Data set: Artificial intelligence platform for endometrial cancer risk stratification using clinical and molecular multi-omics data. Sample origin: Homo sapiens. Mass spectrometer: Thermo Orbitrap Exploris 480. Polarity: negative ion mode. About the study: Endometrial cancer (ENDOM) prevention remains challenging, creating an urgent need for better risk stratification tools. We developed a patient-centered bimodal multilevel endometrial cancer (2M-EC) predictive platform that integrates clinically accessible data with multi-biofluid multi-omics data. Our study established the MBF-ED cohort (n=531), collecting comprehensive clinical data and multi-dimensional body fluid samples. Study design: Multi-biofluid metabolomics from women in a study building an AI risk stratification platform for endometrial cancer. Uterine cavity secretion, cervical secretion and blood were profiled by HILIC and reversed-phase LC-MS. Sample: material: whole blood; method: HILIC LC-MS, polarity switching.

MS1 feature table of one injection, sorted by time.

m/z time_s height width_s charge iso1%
866.987 417 1.5e6 6 - -
291.084 417 1.3e6 3 - -
795.007 417 9.9e5 6 - -
784.984 417 8.8e5 6 - -
891.010 417 7.3e5 3 - -
439.033 417 7.0e5 5 - -
79.561 417 4.2e5 5 - -
114.056 418 1.1e6 5 - -
482.025 418 7.4e5 4 - -
690.993 418 7.0e5 9 - -
116.973 418 2.4e6 9 - -
944.007 418 9.3e5 3 - -
343.995 418 8.6e5 10 - -
1120.985 418 8.0e5 5 - -
739.043 418 6.7e5 9 - -
657.499 418 6.7e5 6 - -
155.033 418 6.2e5 4 - -
256.063 418 5.7e5 16 - -
813.015 419 3.4e6 5 - -
832.984 419 2.5e6 5 - -
318.020 419 2.1e6 5 - -
400.023 419 1.8e6 5 - -
967.967 419 1.2e6 3 - -
305.005 419 1.1e6 10 - -
955.988 419 1.1e6 5 - -
875.024 419 9.8e5 3 - -
428.023 419 9.5e5 6 - -
717.965 419 8.9e5 7 - -
1016.959 419 4.9e5 5 - -
926.968 420 3.4e6 5 - -
1008.970 420 3.0e6 7 1 26
844.964 420 2.3e6 14 - -
697.997 420 2.3e6 6 - -
709.978 420 2.1e6 13 - -
1000.984 420 1.7e6 6 - -
583.061 420 1.7e6 9 1 38
668.978 420 1.6e6 5 2 41
885.966 420 1.6e6 7 2 57
615.995 420 1.2e6 5 - -
1059.024 420 1.1e6 5 - -
